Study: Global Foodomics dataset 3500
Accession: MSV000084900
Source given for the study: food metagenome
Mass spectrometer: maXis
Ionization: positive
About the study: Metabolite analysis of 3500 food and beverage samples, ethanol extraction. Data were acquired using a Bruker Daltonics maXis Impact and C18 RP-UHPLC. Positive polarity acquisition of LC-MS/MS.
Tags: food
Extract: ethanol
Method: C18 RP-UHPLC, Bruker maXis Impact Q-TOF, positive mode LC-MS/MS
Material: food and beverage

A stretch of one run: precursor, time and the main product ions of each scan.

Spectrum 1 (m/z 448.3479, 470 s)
120.0829 100
121.0868 10
131.0523 4
149.0613 4
166.0884 68
167.0901 6

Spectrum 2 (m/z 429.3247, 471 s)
120.0823 31
121.0862 12
149.0609 4
166.0876 23
167.0894 5
429.3238 100

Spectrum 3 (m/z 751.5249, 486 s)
247.2110 4
291.2394 5
751.5312 100

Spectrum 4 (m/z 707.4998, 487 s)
184.0732 2
205.1098 2
291.2378 3
707.5018 100

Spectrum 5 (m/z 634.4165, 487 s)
109.1037 16
155.1082 5
173.1165 9
265.2568 6
308.2948 6
493.3955 100
494.3954 40
495.4001 5
616.4027 7

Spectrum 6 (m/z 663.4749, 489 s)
184.0740 3
247.2118 2
519.4180 2
622.0291 3
663.4733 100

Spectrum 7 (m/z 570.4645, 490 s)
89.0625 50
133.0877 96
134.0904 14
177.1167 58
371.2337 100
372.2406 15

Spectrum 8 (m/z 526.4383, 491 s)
89.0616 36
133.0887 100
177.1159 31
221.1426 8
283.1761 8
327.2061 61
328.2129 9

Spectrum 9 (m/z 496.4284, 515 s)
89.0623 14
133.0882 15
494.5736 100

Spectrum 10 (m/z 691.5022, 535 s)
691.5048 100

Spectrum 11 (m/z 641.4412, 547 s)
171.0163 5
639.4233 6
641.4398 100

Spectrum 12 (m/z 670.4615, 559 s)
171.0151 5
622.0269 5
667.4106 11
668.4139 6
670.4641 100

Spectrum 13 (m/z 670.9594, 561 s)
667.3942 7
668.4186 14
669.4454 8
670.9641 100

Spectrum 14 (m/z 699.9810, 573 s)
698.4744 5
699.9817 100

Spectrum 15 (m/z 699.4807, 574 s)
184.0752 5
699.4825 100

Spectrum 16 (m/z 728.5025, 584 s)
175.1362 4
184.0760 22
389.2525 3
728.5035 100

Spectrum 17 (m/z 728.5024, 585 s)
157.1260 2
184.0741 13
186.1213 2
448.2948 2
728.5027 100

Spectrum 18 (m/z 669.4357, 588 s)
311.2962 4
622.0335 4
646.4324 4
646.9409 4
667.4119 9
669.4346 100

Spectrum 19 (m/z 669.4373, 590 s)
311.2921 3
622.0370 3
646.4311 6
646.9359 9
667.4054 8
669.4338 100

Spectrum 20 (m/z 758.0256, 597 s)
184.0748 100
185.0768 5
758.0263 35

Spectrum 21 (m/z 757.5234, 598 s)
184.0745 100
185.0780 5
757.5245 38

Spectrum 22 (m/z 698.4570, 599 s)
87.0455 4
577.5128 3
600.5099 3
675.4446 5
675.9530 6
698.4568 100

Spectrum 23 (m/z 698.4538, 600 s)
87.0466 2
575.5045 3
675.4542 7
675.9530 5
676.4556 3
676.9572 2
698.4557 100

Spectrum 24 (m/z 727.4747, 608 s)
184.0747 3
341.1927 3
704.4697 5
705.4775 4
725.4520 3
727.4766 100

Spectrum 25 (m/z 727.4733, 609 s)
87.0454 2
417.2484 2
704.4710 5
704.9714 6
705.4745 2
725.4360 2
727.4775 100

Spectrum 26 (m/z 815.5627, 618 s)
117.0900 2
184.0744 9
186.1211 2
447.2941 2
815.5659 100

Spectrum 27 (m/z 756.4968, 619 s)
184.0744 100
733.4939 6
756.4943 98

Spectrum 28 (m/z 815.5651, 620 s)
117.0942 1
157.1046 1
184.0736 4
186.1252 1
244.1693 1
337.1025 2
389.2520 1
447.2958 1
505.3488 1
621.4174 2
679.4535 1
815.5660 100

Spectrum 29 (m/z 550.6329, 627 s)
494.0079 5
550.6329 100

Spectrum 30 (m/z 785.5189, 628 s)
184.0743 84
185.0768 6
649.4136 3
782.5663 3
785.5178 100
